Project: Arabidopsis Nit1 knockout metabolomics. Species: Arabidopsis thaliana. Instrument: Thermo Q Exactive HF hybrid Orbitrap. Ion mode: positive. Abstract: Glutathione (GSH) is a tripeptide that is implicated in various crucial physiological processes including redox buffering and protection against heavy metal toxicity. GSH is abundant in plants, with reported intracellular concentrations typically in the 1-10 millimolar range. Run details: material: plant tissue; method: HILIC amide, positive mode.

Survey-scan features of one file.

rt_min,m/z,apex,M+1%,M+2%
8.75,171.1493,6.3e6,12,-
8.75,291.1302,5.9e6,11,-
8.75,202.1665,3.7e6,-,-
8.75,301.1696,3.6e6,-,-
8.75,360.1505,2.7e6,13,-
8.75,189.1732,2.6e6,-,-
8.75,74.0965,2.3e6,-,-
8.75,275.1717,1.6e6,-,-
8.75,315.1013,1.5e6,-,-
8.75,232.1198,1.4e6,-,-
8.75,238.0453,1.0e6,-,-
8.76,282.1187,7.5e6,10,-
8.76,244.2024,2.4e6,-,-
8.76,118.0864,2.3e6,-,-
8.76,431.1195,2.2e6,16,-
8.76,197.1731,2.0e6,-,-
8.76,277.1398,2.0e6,13,-
8.76,124.0871,1.6e6,-,-
8.76,391.1594,1.6e6,-,-
8.76,256.1295,1.4e6,-,-
8.76,198.0528,1.1e6,-,-
8.76,132.0479,9.3e5,-,-
8.76,389.1560,9.2e5,-,-
8.77,88.0758,5.3e6,5,-
8.77,234.0976,1.3e6,-,-
8.77,425.1164,1.2e6,-,-
8.77,198.0973,1.1e6,-,-
8.77,309.1296,5.0e6,-,-
8.77,252.1080,3.6e6,-,-
8.77,280.1030,2.0e6,-,-
8.77,279.1686,1.9e6,25,-
8.78,84.0445,5.9e6,-,-
8.78,277.1874,5.0e6,12,-
8.78,221.1135,3.8e6,-,-
8.78,333.1772,1.0e6,-,-
8.79,100.0758,7.0e6,-,-
8.79,72.0808,6.1e6,-,-
8.79,146.1653,1.7e6,-,-
8.79,204.1477,1.1e6,-,-
8.80,476.3075,1.2e6,-,-
8.81,615.2413,5.2e6,34,-
8.81,297.2279,2.9e6,-,-
8.81,577.4694,1.5e6,-,-
8.81,524.5216,7.2e6,-,-
8.81,132.9819,5.0e6,-,-
8.81,129.3147,5.0e6,12,-
8.81,73.0637,1.6e6,-,-
8.82,130.7161,4.1e6,-,-
8.83,97.0762,6.7e6,-,-
8.83,115.0997,3.3e6,-,-
8.83,246.0612,1.7e6,-,-
8.83,153.1114,1.6e6,-,-
8.83,189.1735,1.3e6,-,-
8.84,261.2513,3.2e6,-,-
8.84,299.2249,1.2e6,-,-
8.84,132.3998,9.3e5,-,-
8.85,173.0211,2.2e6,-,-
8.85,433.2645,2.0e6,-,-
8.85,248.2082,1.7e6,-,-
8.85,98.9843,1.2e6,-,-
8.86,131.1399,5.2e6,-,-
8.86,202.1916,5.2e6,-,-
8.86,333.2724,3.6e6,-,-
8.86,162.0762,3.5e6,-,-
8.86,129.3128,3.1e6,-,-
8.86,132.9837,3.1e6,-,-
8.87,131.5431,4.7e6,-,-
8.87,130.7176,4.7e6,-,-
8.87,131.1517,1.1e6,-,-
8.87,277.1400,1.1e6,-,-
8.89,348.0707,4.1e6,-,-
8.89,180.0868,3.2e6,-,-
8.89,217.0822,1.1e6,-,-
8.92,100.0758,8.1e6,-,-
8.92,301.1145,2.9e6,-,-
8.92,151.6256,2.0e6,17,-
8.92,172.0718,1.1e6,-,-
8.92,336.0962,9.2e5,-,-
8.92,88.0758,5.1e6,6,-
8.92,161.1398,3.4e6,-,-
8.92,204.1478,1.8e6,-,-
8.92,244.2023,1.8e6,-,-
8.92,277.1873,1.4e6,-,-
8.93,171.1493,1.5e6,-,-
8.94,471.1042,8.2e6,18,9
8.94,170.0926,4.8e6,9,-
8.94,252.1079,1.4e6,-,-
8.94,187.1444,1.1e6,-,-
8.94,102.1279,1.0e6,-,-
8.94,296.1344,9.5e5,-,-
8.95,100.0758,7.4e6,-,-
8.95,615.1757,1.7e6,23,-
8.95,176.1032,1.5e6,-,-
8.95,77.0211,1.4e6,-,-
8.96,286.1135,2.5e6,10,10
8.96,232.1197,1.3e6,-,-
8.96,174.1603,8.2e6,7,-
8.96,258.1104,5.5e6,9,-
8.96,88.0758,5.4e6,-,-
8.96,353.1559,3.5e6,17,-
